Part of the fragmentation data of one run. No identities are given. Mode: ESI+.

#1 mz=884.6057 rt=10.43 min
peaks = [
    (884.608, 100.0),
    (184.071, 30.4),
    (305.978, 18.7),
    (283.016, 12.3),
    (882.484, 11.2),
    (306.975, 10.8),
    (286.001, 10.2),
    (292.989, 9.2),
    (713.495, 8.8),
    (643.515, 8.6),
    (881.604, 8.6),
    (178.117, 8.5),
    (221.134, 8.5),
    (230.137, 8.3),
    (244.837, 8.3),
    (880.472, 8.3),
    (342.305, 8.2),
    (148.106, 8.0),
    (261.054, 7.9),
    (719.491, 7.7),
    (740.513, 7.6),
    (176.994, 7.4),
    (97.061, 7.3),
    (307.978, 7.3),
    (770.597, 7.3),
    (818.615, 7.3),
    (502.177, 7.2),
    (615.556, 7.0)
]

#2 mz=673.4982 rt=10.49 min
peaks = [
    (673.496, 100.0),
    (335.211, 18.5),
    (671.463, 13.5),
    (336.218, 8.8),
    (545.379, 8.5),
    (391.245, 8.3),
    (503.178, 8.3),
    (670.606, 8.1),
    (671.613, 7.5),
    (311.265, 7.4),
    (487.403, 6.4),
    (543.401, 6.1),
    (658.628, 6.0),
    (265.184, 5.9),
    (232.085, 5.8),
    (271.203, 5.7),
    (364.255, 5.7),
    (531.384, 5.6),
    (319.241, 5.5),
    (378.840, 5.5),
    (670.512, 5.5),
    (670.555, 5.5),
    (259.213, 5.4),
    (334.192, 5.4),
    (659.542, 5.3),
    (408.318, 5.2),
    (545.122, 5.2),
    (280.264, 5.1)
]

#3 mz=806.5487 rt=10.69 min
peaks = [
    (184.071, 100.0),
    (738.548, 76.5),
    (739.556, 47.7),
    (146.978, 42.2),
    (747.499, 22.6),
    (740.557, 20.4),
    (761.531, 17.2),
    (625.510, 16.8),
    (751.524, 16.4),
    (738.627, 15.5),
    (804.569, 15.0),
    (124.088, 12.8),
    (124.152, 12.6),
    (623.515, 11.7),
    (748.493, 11.7),
    (750.587, 11.7),
    (605.538, 11.6),
    (627.522, 11.6),
    (86.092, 11.4),
    (205.101, 11.2),
    (710.599, 11.2),
    (216.136, 11.0),
    (770.535, 10.7),
    (418.304, 10.5),
    (711.667, 10.5),
    (181.064, 10.3),
    (265.241, 10.3),
    (468.253, 10.1)
]

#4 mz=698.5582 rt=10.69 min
peaks = [
    (184.072, 100.0),
    (265.265, 35.3),
    (264.265, 29.2),
    (279.269, 22.9),
    (311.292, 22.7),
    (337.283, 20.3),
    (46.948, 20.1),
    (267.291, 18.5),
    (694.629, 17.8),
    (119.088, 17.3),
    (311.387, 15.9),
    (117.088, 15.6),
    (535.341, 15.0),
    (322.053, 14.5),
    (192.088, 14.0),
    (615.973, 14.0),
    (696.319, 13.8),
    (125.002, 13.5),
    (599.493, 13.5),
    (605.533, 13.5),
    (683.620, 13.5),
    (221.171, 13.3),
    (307.007, 13.3),
    (402.358, 13.3),
    (696.471, 13.3),
    (695.469, 13.1),
    (399.306, 12.9),
    (252.266, 12.6)
]

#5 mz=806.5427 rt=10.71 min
peaks = [
    (184.069, 100.0),
    (738.547, 75.4),
    (739.555, 39.0),
    (146.979, 20.1),
    (185.075, 16.9),
    (749.511, 12.5),
    (601.526, 12.4),
    (467.249, 10.6),
    (317.200, 10.4),
    (621.414, 10.3),
    (623.508, 10.3),
    (740.560, 9.8),
    (179.119, 9.5),
    (203.124, 9.4),
    (507.312, 9.4),
    (520.505, 9.4),
    (627.599, 9.4),
    (164.984, 9.2),
    (738.648, 9.1),
    (526.329, 8.6),
    (739.648, 8.6),
    (283.988, 8.5),
    (679.439, 8.5),
    (413.199, 8.3),
    (801.568, 8.3),
    (803.398, 8.3),
    (491.243, 8.2),
    (769.467, 8.2)
]

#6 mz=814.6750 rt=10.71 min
peaks = [
    (184.071, 100.0),
    (264.268, 27.9),
    (86.094, 24.7),
    (616.608, 22.8),
    (812.617, 21.8),
    (146.976, 18.2),
    (252.272, 18.1),
    (265.270, 17.7),
    (635.620, 14.0),
    (617.611, 13.8),
    (605.541, 12.8),
    (285.239, 12.6),
    (812.516, 12.4),
    (352.353, 11.9),
    (185.077, 11.8),
    (109.066, 11.4),
    (618.610, 11.4),
    (811.597, 11.2),
    (494.551, 10.7),
    (748.470, 10.7),
    (248.261, 10.6),
    (371.368, 10.6),
    (205.189, 9.9),
    (561.415, 9.9),
    (588.690, 9.9),
    (796.659, 9.9),
    (254.273, 9.5),
    (125.001, 9.4)
]

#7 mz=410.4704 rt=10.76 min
peaks = [
    (410.470, 100.0),
    (189.016, 16.5),
    (184.076, 15.2),
    (214.251, 12.7),
    (286.146, 12.7),
    (299.071, 12.7),
    (137.129, 11.6),
    (368.203, 11.6),
    (286.314, 11.4),
    (370.178, 11.0),
    (130.036, 10.8),
    (158.192, 10.1),
    (170.058, 9.5),
    (272.145, 9.5),
    (214.103, 9.3),
    (163.087, 9.1),
    (258.041, 8.6),
    (306.167, 8.4),
    (408.364, 8.0),
    (78.073, 7.8),
    (371.169, 7.4),
    (368.387, 7.0),
    (408.312, 6.8),
    (211.756, 6.1),
    (375.163, 6.1)
]

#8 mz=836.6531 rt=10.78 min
peaks = [
    (836.658, 100.0),
    (721.461, 19.4),
    (185.088, 16.2),
    (314.008, 15.8),
    (186.077, 15.4),
    (177.105, 15.1),
    (782.584, 14.5),
    (388.169, 13.4),
    (672.622, 12.8),
    (778.612, 12.6),
    (346.212, 12.2),
    (218.929, 11.9),
    (453.185, 11.7),
    (184.071, 11.5),
    (385.062, 11.5),
    (722.995, 11.5),
    (833.701, 11.3),
    (157.118, 11.1),
    (563.056, 11.1),
    (645.479, 11.1),
    (717.574, 11.1),
    (780.691, 11.1),
    (101.090, 10.9),
    (146.984, 10.9),
    (242.844, 10.7),
    (234.166, 10.4),
    (520.522, 10.4),
    (724.481, 10.4)
]

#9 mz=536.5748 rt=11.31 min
peaks = [
    (536.574, 100.0),
    (282.276, 24.7),
    (281.120, 8.5),
    (212.230, 8.2),
    (285.306, 8.0),
    (264.261, 7.9),
    (494.544, 7.9),
    (163.997, 7.7),
    (144.120, 7.6),
    (283.282, 7.4),
    (284.288, 7.2),
    (299.309, 7.2),
    (299.954, 7.2),
    (324.284, 7.2),
    (369.344, 7.2),
    (215.127, 7.1),
    (253.143, 7.1),
    (281.301, 6.9),
    (282.141, 6.9),
    (231.202, 6.7),
    (254.279, 6.6),
    (492.540, 6.6),
    (534.616, 6.5),
    (240.261, 6.3),
    (323.175, 6.3),
    (379.789, 6.3),
    (354.371, 5.8),
    (489.944, 5.8)
]

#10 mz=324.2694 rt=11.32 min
peaks = [
    (324.268, 100.0),
    (91.054, 15.3),
    (224.148, 12.9),
    (242.163, 12.9),
    (224.085, 12.6),
    (211.065, 11.5),
    (100.017, 11.3),
    (99.025, 11.1),
    (90.972, 10.7),
    (95.079, 10.5),
    (171.052, 10.5),
    (140.056, 10.4),
    (174.091, 10.4),
    (147.874, 10.2),
    (182.097, 10.2),
    (156.076, 10.0),
    (126.032, 9.8),
    (154.073, 9.8),
    (112.019, 9.2),
    (180.064, 9.1),
    (252.150, 8.5),
    (292.295, 8.5),
    (297.168, 8.5),
    (201.089, 8.3),
    (322.179, 8.3),
    (282.315, 7.9),
    (99.011, 7.4),
    (196.155, 6.8)
]

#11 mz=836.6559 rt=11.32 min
peaks = [
    (836.660, 100.0),
    (146.979, 28.5),
    (775.519, 20.7),
    (834.715, 16.0),
    (147.118, 15.8),
    (184.075, 15.8),
    (781.547, 15.8),
    (822.281, 15.6),
    (782.561, 15.3),
    (98.988, 14.9),
    (780.547, 14.5),
    (294.938, 13.4),
    (216.928, 13.2),
    (90.974, 13.0),
    (142.996, 13.0),
    (153.100, 12.5),
    (770.591, 12.3),
    (632.491, 11.7),
    (720.541, 11.7),
    (834.514, 11.2),
    (104.002, 11.0),
    (470.274, 11.0),
    (778.569, 11.0),
    (649.671, 10.8),
    (115.106, 10.6),
    (441.237, 10.6),
    (651.497, 10.6),
    (793.595, 10.6)
]

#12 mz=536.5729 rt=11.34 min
peaks = [
    (536.573, 100.0),
    (282.274, 43.0),
    (284.294, 14.6),
    (299.300, 11.1),
    (282.300, 9.7),
    (300.308, 9.7),
    (285.288, 9.6),
    (283.282, 8.5),
    (506.726, 8.5),
    (492.062, 7.7),
    (304.273, 7.5),
    (313.324, 7.5),
    (85.098, 7.1),
    (523.714, 7.0),
    (268.296, 6.7),
    (330.152, 6.6),
    (125.092, 6.5),
    (123.956, 6.4),
    (419.387, 6.4),
    (453.391, 6.3),
    (350.187, 6.0),
    (147.007, 5.9),
    (111.110, 5.7),
    (254.276, 5.7),
    (380.114, 5.7),
    (534.545, 5.7),
    (369.349, 5.6),
    (456.699, 5.5)
]

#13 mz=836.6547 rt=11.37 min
peaks = [
    (836.665, 100.0),
    (649.506, 15.9),
    (780.551, 14.4),
    (834.646, 12.7),
    (748.516, 11.0),
    (155.124, 10.8),
    (502.289, 10.8),
    (773.484, 10.5),
    (482.357, 10.3),
    (96.022, 9.8),
    (474.383, 9.7),
    (722.483, 9.3),
    (833.564, 9.3),
    (117.094, 9.0),
    (565.473, 9.0),
    (832.730, 9.0),
    (816.427, 8.8),
    (146.983, 8.6),
    (264.264, 8.6),
    (318.213, 8.3),
    (833.576, 8.3),
    (204.887, 8.1),
    (722.529, 8.1),
    (184.072, 8.0),
    (486.124, 8.0),
    (246.076, 7.8),
    (580.634, 7.8),
    (630.581, 7.8)
]

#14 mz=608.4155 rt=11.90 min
peaks = [
    (608.418, 100.0),
    (176.059, 18.6),
    (178.980, 18.4),
    (300.023, 16.4),
    (605.524, 15.6),
    (177.113, 15.1),
    (549.333, 14.9),
    (95.079, 14.6),
    (605.932, 14.6),
    (325.313, 14.4),
    (278.909, 13.9),
    (286.254, 13.6),
    (299.300, 13.4),
    (179.082, 13.1),
    (351.357, 12.9),
    (605.593, 12.9),
    (239.092, 12.7),
    (537.535, 12.7),
    (605.423, 12.7),
    (564.448, 12.2),
    (604.614, 11.9),
    (166.109, 11.7),
    (282.310, 11.2),
    (473.185, 11.2),
    (126.097, 10.9),
    (464.512, 10.7),
    (324.341, 10.4),
    (243.080, 10.2)
]

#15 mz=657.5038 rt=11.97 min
peaks = [
    (657.504, 100.0),
    (319.221, 18.3),
    (341.304, 14.3),
    (369.249, 9.0),
    (196.133, 8.6),
    (347.259, 8.5),
    (376.265, 8.5),
    (240.233, 8.3),
    (375.243, 8.3),
    (590.509, 8.0),
    (247.241, 7.9),
    (323.240, 7.9),
    (308.323, 7.6),
    (519.434, 7.6),
    (619.523, 7.3),
    (135.115, 7.2),
    (377.260, 7.2),
    (220.142, 6.9),
    (523.601, 6.9),
    (261.970, 6.8),
    (329.233, 6.8),
    (339.284, 6.8),
    (378.195, 6.8),
    (531.317, 6.8),
    (618.514, 6.8),
    (655.726, 6.8),
    (139.107, 6.7),
    (181.195, 6.7)
]

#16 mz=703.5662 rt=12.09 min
peaks = [
    (184.071, 100.0),
    (703.574, 18.7),
    (576.493, 13.3),
    (645.362, 12.0),
    (636.465, 11.7),
    (185.068, 11.2),
    (357.059, 10.7),
    (632.477, 10.7),
    (700.572, 10.5),
    (265.256, 10.3),
    (701.580, 10.0),
    (154.123, 9.7),
    (133.092, 9.4),
    (645.014, 9.4),
    (383.339, 9.2),
    (226.948, 9.0),
    (633.624, 8.9),
    (176.064, 8.5),
    (576.450, 8.5),
    (227.176, 8.4),
    (301.230, 8.4),
    (335.269, 8.4),
    (701.528, 8.4),
    (577.524, 8.2),
    (335.218, 7.9),
    (109.093, 7.7),
    (195.140, 7.7),
    (701.466, 7.7)
]

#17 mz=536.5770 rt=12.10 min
peaks = [
    (536.576, 100.0),
    (284.294, 15.0),
    (282.276, 5.3),
    (111.123, 4.6),
    (209.101, 4.2),
    (264.325, 4.1),
    (81.054, 3.7),
    (116.102, 3.7),
    (495.444, 3.7),
    (256.255, 3.7),
    (424.408, 3.7),
    (268.300, 3.5),
    (424.690, 3.5),
    (271.323, 3.4),
    (284.351, 3.4),
    (363.145, 3.4),
    (252.289, 3.4),
    (315.151, 3.4),
    (239.172, 3.3),
    (352.033, 3.3),
    (254.278, 3.3),
    (85.094, 3.2),
    (124.068, 3.1),
    (124.110, 3.1),
    (322.343, 3.1),
    (282.236, 3.0),
    (357.169, 3.0),
    (292.997, 2.9)
]

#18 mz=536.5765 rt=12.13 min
peaks = [
    (536.578, 100.0),
    (284.290, 15.5),
    (282.275, 8.7),
    (256.263, 7.7),
    (270.315, 6.7),
    (534.551, 4.8),
    (492.560, 4.2),
    (451.365, 4.2),
    (393.389, 4.0),
    (189.014, 4.0),
    (355.376, 4.0),
    (190.038, 3.9),
    (283.256, 3.7),
    (283.290, 3.7),
    (336.358, 3.7),
    (452.316, 3.6),
    (522.940, 3.6),
    (531.173, 3.4),
    (268.316, 3.4),
    (268.173, 3.3),
    (107.079, 3.3),
    (478.530, 3.3),
    (254.283, 3.2),
    (131.046, 3.1),
    (326.352, 3.1),
    (124.106, 3.0),
    (212.006, 3.0),
    (240.272, 3.0)
]

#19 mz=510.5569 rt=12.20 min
peaks = [
    (508.545, 100.0),
    (508.578, 89.2),
    (510.561, 61.7),
    (254.281, 13.5),
    (492.549, 11.4),
    (381.806, 10.5),
    (284.283, 8.6),
    (401.273, 8.4),
    (505.538, 8.4),
    (233.020, 8.2),
    (259.288, 8.0),
    (286.328, 8.0),
    (398.935, 8.0),
    (357.390, 7.9),
    (382.383, 7.9),
    (158.995, 7.8),
    (421.072, 7.8),
    (313.270, 7.5),
    (469.409, 7.5),
    (147.010, 7.4),
    (134.087, 7.1),
    (261.180, 7.1),
    (413.406, 7.1),
    (89.062, 7.0),
    (227.259, 7.0),
    (255.007, 6.8),
    (330.038, 6.7),
    (492.514, 6.7)
]

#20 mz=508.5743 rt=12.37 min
peaks = [
    (508.574, 100.0),
    (256.260, 25.8),
    (492.541, 23.4),
    (282.318, 18.2),
    (284.294, 15.3),
    (254.254, 15.1),
    (139.140, 11.1),
    (284.341, 11.1),
    (506.556, 11.1),
    (304.014, 11.0),
    (253.276, 10.7),
    (256.125, 10.5),
    (301.800, 10.5),
    (110.055, 9.9),
    (184.985, 9.9),
    (254.275, 9.9),
    (240.268, 8.7),
    (168.085, 8.6),
    (228.235, 8.6),
    (238.263, 8.6),
    (373.974, 8.6),
    (492.593, 8.4),
    (83.082, 8.3),
    (251.927, 8.3),
    (286.301, 8.3),
    (419.291, 8.1),
    (466.429, 8.1),
    (90.971, 7.8)
]

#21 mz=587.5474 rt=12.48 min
peaks = [
    (587.547, 100.0),
    (584.629, 14.1),
    (339.286, 13.9),
    (345.100, 13.0),
    (344.122, 11.7),
    (584.460, 11.3),
    (316.200, 11.1),
    (348.937, 10.7),
    (162.992, 10.5),
    (350.282, 10.5),
    (216.001, 10.3),
    (316.964, 10.3),
    (456.107, 10.0),
    (525.274, 9.6),
    (466.525, 9.4),
    (178.970, 9.2),
    (274.133, 9.2),
    (311.056, 9.2),
    (226.949, 9.0),
    (255.229, 9.0),
    (304.809, 9.0),
    (584.592, 9.0),
    (311.305, 8.8),
    (519.807, 8.8),
    (585.466, 8.8),
    (302.215, 8.5),
    (315.098, 8.5),
    (352.067, 8.3)
]

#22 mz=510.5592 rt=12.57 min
peaks = [
    (510.564, 100.0),
    (508.580, 92.3),
    (508.541, 80.0),
    (282.275, 45.7),
    (256.263, 17.8),
    (492.541, 15.0),
    (284.295, 14.2),
    (394.659, 13.8),
    (362.357, 13.6),
    (226.240, 13.2),
    (102.086, 13.0),
    (269.887, 13.0),
    (492.547, 13.0),
    (152.990, 12.8),
    (158.964, 12.6),
    (163.034, 12.6),
    (226.941, 12.5),
    (310.272, 12.5),
    (345.651, 12.3),
    (85.096, 11.9),
    (109.098, 11.7),
    (239.794, 11.7),
    (254.252, 11.7),
    (176.064, 11.5),
    (254.286, 10.9),
    (270.328, 10.9),
    (271.287, 10.9),
    (286.315, 10.9)
]

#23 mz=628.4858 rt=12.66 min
peaks = [
    (560.501, 100.0),
    (561.498, 28.8),
    (562.500, 13.4),
    (626.552, 10.8),
    (233.024, 10.2),
    (115.087, 10.0),
    (378.023, 9.4),
    (176.076, 8.9),
    (225.043, 8.9),
    (297.801, 8.9),
    (337.279, 8.8),
    (370.271, 8.8),
    (256.011, 8.4),
    (203.762, 8.3),
    (626.478, 8.3),
    (519.268, 8.1),
    (310.303, 8.0),
    (515.307, 8.0),
    (218.921, 7.8),
    (90.973, 7.7),
    (158.075, 7.5),
    (272.021, 7.5),
    (425.047, 7.5),
    (438.342, 7.5),
    (191.014, 7.3),
    (287.258, 7.3),
    (257.135, 7.2),
    (436.517, 7.2)
]

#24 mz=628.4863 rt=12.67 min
peaks = [
    (560.501, 100.0),
    (561.501, 37.9),
    (87.974, 23.7),
    (561.549, 14.0),
    (491.050, 13.2),
    (561.448, 12.8),
    (115.072, 12.6),
    (218.909, 12.2),
    (528.440, 12.0),
    (371.097, 11.6),
    (152.963, 11.4),
    (287.163, 11.2),
    (176.065, 10.8),
    (562.511, 10.8),
    (370.377, 10.7),
    (157.136, 10.3),
    (245.223, 10.3),
    (560.192, 10.3),
    (125.068, 10.1),
    (563.504, 10.1),
    (232.014, 9.9),
    (625.515, 9.9),
    (177.113, 9.7),
    (205.112, 9.7),
    (527.343, 9.5),
    (225.761, 9.3),
    (509.466, 9.3),
    (585.569, 9.3)
]

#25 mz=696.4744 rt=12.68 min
peaks = [
    (560.499, 100.0),
    (561.503, 46.4),
    (694.626, 14.1),
    (296.289, 13.6),
    (562.504, 10.9),
    (460.874, 8.8),
    (135.113, 8.3),
    (108.084, 8.2),
    (155.178, 8.0),
    (279.268, 8.0),
    (158.014, 7.5),
    (216.916, 7.0),
    (386.753, 7.0),
    (157.084, 6.9),
    (474.921, 6.8),
    (558.532, 6.4),
    (561.736, 6.0),
    (585.502, 6.0),
    (203.121, 5.9),
    (694.719, 5.9),
    (162.046, 5.8),
    (235.125, 5.8),
    (337.034, 5.8),
    (437.763, 5.8),
    (310.313, 5.7),
    (559.279, 5.5),
    (560.225, 5.4),
    (389.255, 5.1)
]

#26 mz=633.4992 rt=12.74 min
peaks = [
    (562.498, 100.0),
    (633.499, 88.1),
    (378.310, 31.2),
    (561.501, 24.1),
    (630.549, 20.7),
    (631.497, 20.1),
    (96.084, 19.5),
    (374.888, 19.3),
    (159.087, 19.0),
    (95.088, 18.1),
    (124.085, 16.4),
    (151.118, 16.4),
    (252.257, 16.1),
    (337.273, 15.6),
    (497.061, 15.6),
    (264.279, 15.3),
    (441.988, 15.3),
    (135.126, 15.0),
    (475.889, 15.0),
    (291.228, 14.7),
    (562.313, 14.5),
    (294.214, 14.2),
    (336.365, 14.2),
    (563.539, 14.2),
    (533.425, 13.3),
    (495.439, 13.0),
    (619.596, 13.0),
    (556.126, 12.7)
]

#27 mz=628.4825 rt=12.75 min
peaks = [
    (560.497, 100.0),
    (561.501, 44.1),
    (562.503, 13.1),
    (560.599, 5.6),
    (239.241, 3.2),
    (99.076, 2.9),
    (612.597, 2.6),
    (586.610, 2.6),
    (337.266, 2.5),
    (105.065, 2.4),
    (494.432, 2.4),
    (133.057, 2.4),
    (495.082, 2.4),
    (341.304, 2.3),
    (542.498, 2.3),
    (183.058, 2.3),
    (390.367, 2.3),
    (504.896, 2.3),
    (115.964, 2.2),
    (326.338, 2.2),
    (357.294, 2.2),
    (626.650, 2.2),
    (97.100, 2.2),
    (395.905, 2.2),
    (493.212, 2.1),
    (625.591, 2.1),
    (626.686, 2.0),
    (223.050, 1.9)
]

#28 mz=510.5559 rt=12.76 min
peaks = [
    (508.571, 100.0),
    (510.552, 68.9),
    (254.279, 30.8),
    (283.263, 27.8),
    (256.300, 23.8),
    (318.795, 23.4),
    (284.326, 22.4),
    (256.261, 21.0),
    (282.306, 15.0),
    (170.869, 13.8),
    (158.151, 12.6),
    (284.286, 12.6),
    (311.306, 12.6),
    (378.139, 12.6),
    (507.316, 12.4),
    (240.266, 12.2),
    (464.517, 12.2),
    (479.178, 12.2),
    (134.019, 11.9),
    (425.453, 11.9),
    (468.511, 11.9),
    (270.309, 11.7),
    (167.045, 11.2),
    (427.806, 11.2),
    (508.444, 11.0),
    (325.146, 10.7),
    (254.238, 10.3),
    (499.706, 10.3)
]

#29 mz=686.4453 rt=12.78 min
peaks = [
    (560.496, 100.0),
    (561.500, 51.3),
    (684.581, 24.6),
    (336.357, 15.9),
    (148.092, 14.5),
    (173.078, 11.3),
    (338.410, 11.3),
    (166.091, 10.9),
    (370.338, 10.9),
    (561.565, 10.9),
    (105.904, 10.8),
    (205.103, 10.6),
    (377.677, 10.6),
    (119.081, 9.6),
    (368.386, 9.4),
    (561.438, 9.4),
    (146.998, 9.2),
    (476.937, 9.2),
    (547.456, 8.9),
    (148.036, 8.7),
    (314.145, 8.7),
    (563.501, 8.7),
    (566.470, 8.5),
    (665.853, 8.5),
    (142.120, 8.0),
    (264.265, 8.0),
    (348.983, 8.0),
    (576.559, 7.7)
]

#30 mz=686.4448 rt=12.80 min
peaks = [
    (560.497, 100.0),
    (561.502, 32.8),
    (683.578, 13.4),
    (295.085, 11.6),
    (451.303, 10.8),
    (560.172, 10.8),
    (123.877, 10.4),
    (684.540, 10.4),
    (87.038, 10.2),
    (337.363, 10.2),
    (144.082, 9.9),
    (290.239, 9.9),
    (128.067, 9.3),
    (213.149, 9.3),
    (517.474, 9.3),
    (164.005, 9.2),
    (589.988, 9.2),
    (642.638, 9.2),
    (545.175, 9.0),
    (619.497, 9.0),
    (449.460, 8.6),
    (547.468, 8.5),
    (546.438, 8.3),
    (219.844, 8.1),
    (449.519, 8.1),
    (562.518, 8.1),
    (336.351, 7.9),
    (450.193, 7.9)
]

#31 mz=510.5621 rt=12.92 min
peaks = [
    (508.581, 100.0),
    (510.564, 42.8),
    (282.320, 16.7),
    (492.553, 13.3),
    (147.054, 12.1),
    (256.263, 11.7),
    (493.557, 10.4),
    (240.270, 10.3),
    (133.099, 10.1),
    (134.018, 10.0),
    (257.279, 9.8),
    (270.323, 9.8),
    (470.251, 9.6),
    (340.357, 8.8),
    (126.147, 8.7),
    (471.304, 8.7),
    (85.095, 8.5),
    (284.301, 8.5),
    (286.316, 8.5),
    (507.540, 8.5),
    (238.006, 8.4),
    (359.231, 8.4),
    (387.322, 8.4),
    (257.308, 8.2),
    (439.255, 8.0),
    (508.458, 8.0),
    (213.200, 7.9),
    (283.275, 7.9)
]

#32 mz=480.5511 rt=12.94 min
peaks = [
    (480.553, 100.0),
    (256.303, 10.3),
    (176.073, 9.3),
    (172.980, 5.9),
    (242.249, 5.7),
    (87.982, 5.5),
    (162.996, 5.5),
    (195.965, 5.2),
    (155.108, 5.1),
    (156.077, 4.7),
    (240.272, 4.7),
    (254.294, 4.7),
    (104.003, 4.6),
    (184.886, 4.4),
    (257.302, 4.4),
    (283.311, 4.4),
    (190.110, 4.3),
    (158.961, 4.2),
    (270.326, 4.1),
    (203.139, 4.0),
    (211.049, 4.0),
    (258.276, 4.0),
    (288.001, 4.0),
    (346.011, 4.0),
    (366.412, 3.8),
    (381.336, 3.7),
    (343.225, 3.6),
    (409.420, 3.5)
]

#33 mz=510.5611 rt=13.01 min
peaks = [
    (508.582, 100.0),
    (510.566, 40.5),
    (493.547, 16.4),
    (282.316, 14.6),
    (492.555, 14.6),
    (107.060, 13.0),
    (326.355, 12.7),
    (486.188, 12.6),
    (165.110, 11.5),
    (164.021, 11.4),
    (256.266, 10.2),
    (257.264, 9.7),
    (268.298, 9.7),
    (307.788, 9.7),
    (385.177, 9.7),
    (467.218, 9.7),
    (254.285, 9.0),
    (228.226, 8.7),
    (100.107, 8.6),
    (399.135, 8.4),
    (242.279, 8.3),
    (287.318, 8.1),
    (240.266, 7.7),
    (382.933, 7.7),
    (148.938, 7.4),
    (254.224, 7.2),
    (283.315, 7.2),
    (256.298, 7.1)
]

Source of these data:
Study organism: Homo sapiens
Instrument: maXis
Preparation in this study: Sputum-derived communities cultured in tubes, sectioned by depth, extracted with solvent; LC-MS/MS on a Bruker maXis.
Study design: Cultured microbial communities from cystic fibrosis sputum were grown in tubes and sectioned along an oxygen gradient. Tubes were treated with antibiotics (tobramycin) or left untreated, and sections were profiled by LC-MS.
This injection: material: sputum culture section
Project: 3D WinCF Tubes
Accession: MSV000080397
